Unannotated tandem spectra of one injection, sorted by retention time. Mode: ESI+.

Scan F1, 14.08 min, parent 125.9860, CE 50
Peak m/z | Rel. Int.
108.0444 | 1.000
84.9597 | 0.299
45.9182 | 0.156

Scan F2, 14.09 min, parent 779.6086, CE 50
Peak m/z | Rel. Int.
506.3481 | 1.000

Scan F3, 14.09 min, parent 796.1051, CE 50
Peak m/z | Rel. Int.
84.0808 | 1.000
110.0711 | 0.735
302.1222 | 0.672
172.1204 | 0.549

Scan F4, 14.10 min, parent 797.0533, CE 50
Peak m/z | Rel. Int.
767.4526 | 1.000
728.6646 | 0.832

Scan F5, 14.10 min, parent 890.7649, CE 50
Peak m/z | Rel. Int.
654.3586 | 1.000
888.3643 | 0.573
527.7864 | 0.538
767.4473 | 0.511
772.4199 | 0.421
472.5007 | 0.419
686.3482 | 0.412
553.3104 | 0.406

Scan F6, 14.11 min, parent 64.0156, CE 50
Peak m/z | Rel. Int.
45.8202 | 1.000
47.4818 | 0.919
60.0978 | 0.844
44.7083 | 0.796

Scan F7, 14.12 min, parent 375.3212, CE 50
Peak m/z | Rel. Int.
228.4438 | 1.000
87.8197 | 0.921
79.1910 | 0.866
118.5961 | 0.865
169.2728 | 0.832
147.8319 | 0.810
58.2711 | 0.805
54.4052 | 0.785

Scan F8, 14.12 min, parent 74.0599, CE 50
Peak m/z | Rel. Int.
46.0651 | 1.000
74.0603 | 0.065

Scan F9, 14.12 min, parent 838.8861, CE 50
Peak m/z | Rel. Int.
228.4243 | 1.000
458.3461 | 0.591
91.9238 | 0.585
320.5213 | 0.575
172.6539 | 0.572

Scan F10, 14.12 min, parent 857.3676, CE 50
Peak m/z | Rel. Int.
504.8039 | 1.000

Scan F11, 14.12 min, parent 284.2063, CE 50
Peak m/z | Rel. Int.
249.5670 | 1.000
117.4262 | 0.932
107.7916 | 0.905
88.6756 | 0.900
119.0093 | 0.872
171.2276 | 0.868

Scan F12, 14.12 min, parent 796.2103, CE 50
Peak m/z | Rel. Int.
228.4329 | 1.000
86.0966 | 0.671
120.9895 | 0.667
107.3123 | 0.650

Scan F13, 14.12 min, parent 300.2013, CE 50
Peak m/z | Rel. Int.
284.4377 | 1.000
89.0597 | 0.812
77.9694 | 0.736
152.6190 | 0.727
86.6357 | 0.704
274.0121 | 0.678

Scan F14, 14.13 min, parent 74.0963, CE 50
Peak m/z | Rel. Int.
74.0964 | 1.000
46.0651 | 0.109

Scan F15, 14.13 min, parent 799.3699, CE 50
Peak m/z | Rel. Int.
767.4479 | 1.000

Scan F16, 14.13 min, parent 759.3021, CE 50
Peak m/z | Rel. Int.
4335.4814 | 1.000
5606.5586 | 0.798
850.7597 | 0.630
1316.3137 | 0.617

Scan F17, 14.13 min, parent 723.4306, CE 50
Peak m/z | Rel. Int.
507.6476 | 1.000

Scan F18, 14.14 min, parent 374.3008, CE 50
Peak m/z | Rel. Int.
202.9415 | 1.000
114.9877 | 0.949
195.1566 | 0.948
135.9813 | 0.880
128.9357 | 0.827

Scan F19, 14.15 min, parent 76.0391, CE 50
Peak m/z | Rel. Int.
76.0394 | 1.000

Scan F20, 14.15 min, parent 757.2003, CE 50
Peak m/z | Rel. Int.
615.5429 | 1.000
687.1507 | 0.898

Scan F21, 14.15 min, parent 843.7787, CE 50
Peak m/z | Rel. Int.
498.8442 | 1.000
592.4828 | 0.907
482.8408 | 0.878

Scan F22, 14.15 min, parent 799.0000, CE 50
Peak m/z | Rel. Int.
681.8264 | 1.000
412.1798 | 0.946

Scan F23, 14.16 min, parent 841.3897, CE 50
Peak m/z | Rel. Int.
767.4463 | 1.000
654.3610 | 0.658
553.3098 | 0.407
467.1832 | 0.379
466.2829 | 0.369
768.4359 | 0.364
733.4705 | 0.361
620.8101 | 0.335
400.7957 | 0.330

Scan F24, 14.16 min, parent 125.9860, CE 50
Peak m/z | Rel. Int.
108.0447 | 1.000
84.9599 | 0.448
93.4099 | 0.264
104.1904 | 0.258
72.3403 | 0.256

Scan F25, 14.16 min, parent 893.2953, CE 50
Peak m/z | Rel. Int.
590.0563 | 1.000

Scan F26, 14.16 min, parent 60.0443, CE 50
Peak m/z | Rel. Int.
60.0443 | 1.000
43.0178 | 0.372
42.0338 | 0.024

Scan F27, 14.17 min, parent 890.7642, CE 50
Peak m/z | Rel. Int.
767.4467 | 1.000
654.3649 | 0.428
467.1910 | 0.420
759.9064 | 0.377
515.1750 | 0.318
763.8347 | 0.316

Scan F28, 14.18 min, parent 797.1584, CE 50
Peak m/z | Rel. Int.
654.3583 | 1.000
491.4407 | 0.744
655.3708 | 0.725
789.3887 | 0.720
547.6006 | 0.625

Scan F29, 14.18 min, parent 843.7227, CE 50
Peak m/z | Rel. Int.
774.6830 | 1.000
649.1834 | 0.869
762.1924 | 0.859
630.4233 | 0.850
825.3116 | 0.832
588.4496 | 0.818
591.5994 | 0.817
502.0905 | 0.816
749.4156 | 0.815
594.2928 | 0.805
445.6456 | 0.803
679.7877 | 0.800
703.7455 | 0.797
604.3482 | 0.764
400.7914 | 0.760
547.8479 | 0.757
651.2993 | 0.748
497.1192 | 0.736
439.6125 | 0.733
477.3989 | 0.721
516.8075 | 0.703
442.9940 | 0.697

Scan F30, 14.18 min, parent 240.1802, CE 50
Peak m/z | Rel. Int.
115.0765 | 1.000
180.9875 | 0.910
65.3659 | 0.833
117.0229 | 0.804

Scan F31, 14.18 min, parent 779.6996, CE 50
Peak m/z | Rel. Int.
647.3609 | 1.000
549.5695 | 0.938
586.7900 | 0.858
569.6539 | 0.822
714.5760 | 0.821
521.4604 | 0.810
494.5911 | 0.803
451.6293 | 0.803
484.2463 | 0.801
439.3533 | 0.797
511.4344 | 0.782
629.0555 | 0.771
450.4060 | 0.735
405.1303 | 0.713
402.1800 | 0.694
466.8582 | 0.686
739.9305 | 0.684
468.7891 | 0.682
432.5415 | 0.675
487.8090 | 0.651

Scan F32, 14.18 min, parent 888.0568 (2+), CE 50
Peak m/z | Rel. Int.
166.0633 | 1.000
228.4206 | 0.938
1726.9314 | 0.823
278.0605 | 0.787
1764.9216 | 0.740
1091.8589 | 0.730
869.5020 | 0.705
691.8961 | 0.703
1418.8752 | 0.694
632.0650 | 0.688

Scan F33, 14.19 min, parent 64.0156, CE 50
Peak m/z | Rel. Int.
54.8434 | 1.000
50.3606 | 0.940

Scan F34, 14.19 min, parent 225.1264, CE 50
Peak m/z | Rel. Int.
58.0652 | 1.000
225.1282 | 0.741
168.0686 | 0.487
82.8676 | 0.385

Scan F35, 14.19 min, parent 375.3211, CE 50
Peak m/z | Rel. Int.
52.3749 | 1.000
59.7710 | 0.991
51.1591 | 0.982
52.4062 | 0.934
275.2913 | 0.907
191.6534 | 0.892
93.3445 | 0.879
58.1916 | 0.856
92.4187 | 0.781

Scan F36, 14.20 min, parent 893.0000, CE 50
Peak m/z | Rel. Int.
749.4460 | 1.000

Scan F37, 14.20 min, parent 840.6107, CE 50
Peak m/z | Rel. Int.
473.5388 | 1.000

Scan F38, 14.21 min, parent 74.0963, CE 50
Peak m/z | Rel. Int.
74.0964 | 1.000
46.0651 | 0.105

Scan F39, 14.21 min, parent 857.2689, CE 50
Peak m/z | Rel. Int.
623.1432 | 1.000

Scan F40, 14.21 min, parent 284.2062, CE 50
Peak m/z | Rel. Int.
100.2639 | 1.000
65.5381 | 0.965
54.5368 | 0.909
54.2690 | 0.905

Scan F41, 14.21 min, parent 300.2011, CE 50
Peak m/z | Rel. Int.
269.9044 | 1.000
91.0614 | 0.988
105.9012 | 0.972
201.2033 | 0.933
133.0510 | 0.925
180.0269 | 0.800

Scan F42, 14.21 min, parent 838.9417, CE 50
Peak m/z | Rel. Int.
112.9317 | 1.000
506.1194 | 0.965
243.3011 | 0.917
326.7666 | 0.878
485.5764 | 0.858
91.0344 | 0.832

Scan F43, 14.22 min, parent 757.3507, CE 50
Peak m/z | Rel. Int.
754.4011 | 1.000

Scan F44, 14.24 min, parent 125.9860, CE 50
Peak m/z | Rel. Int.
108.0445 | 1.000
84.9599 | 0.308
51.3037 | 0.260
92.1749 | 0.247
73.6516 | 0.246
51.8438 | 0.235
91.6735 | 0.235
46.8855 | 0.227

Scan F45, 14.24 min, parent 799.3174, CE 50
Peak m/z | Rel. Int.
422.1999 | 1.000
458.9016 | 0.991
672.4095 | 0.969

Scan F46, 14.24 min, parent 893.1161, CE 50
Peak m/z | Rel. Int.
742.6520 | 1.000
849.4506 | 0.957

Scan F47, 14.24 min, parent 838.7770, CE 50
Peak m/z | Rel. Int.
123.6670 | 1.000
116.1769 | 0.931
140.4748 | 0.855
140.5221 | 0.854
314.2695 | 0.836
228.4243 | 0.830
117.8169 | 0.817
109.6874 | 0.815
259.1202 | 0.785

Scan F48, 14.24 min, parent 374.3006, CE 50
Peak m/z | Rel. Int.
227.8788 | 1.000
94.8713 | 0.927
184.0463 | 0.909
114.1125 | 0.764

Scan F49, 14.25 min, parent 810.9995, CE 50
Peak m/z | Rel. Int.
185.5118 | 1.000
795.2490 | 0.997
116.3303 | 0.942
208.2696 | 0.917
259.1647 | 0.908

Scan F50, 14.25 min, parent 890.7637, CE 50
Peak m/z | Rel. Int.
767.4417 | 1.000
654.3569 | 0.666
466.2702 | 0.402
699.8832 | 0.387

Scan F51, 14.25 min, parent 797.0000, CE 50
Peak m/z | Rel. Int.
654.3543 | 1.000
767.4319 | 0.986
553.3152 | 0.744
633.7318 | 0.573
626.2302 | 0.556
514.8630 | 0.535

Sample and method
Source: Homo sapiens (uninfected)
Acquired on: Thermo Orbitrap Exploris 240
Sample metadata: material: red blood cells; time: 8 h; treatment: vehicle (DMSO); health: uninfected; chromatography: HILIC; Atlantis Premier BEH Z-HILIC (100 x 2.1mm, 1.7um)
Study: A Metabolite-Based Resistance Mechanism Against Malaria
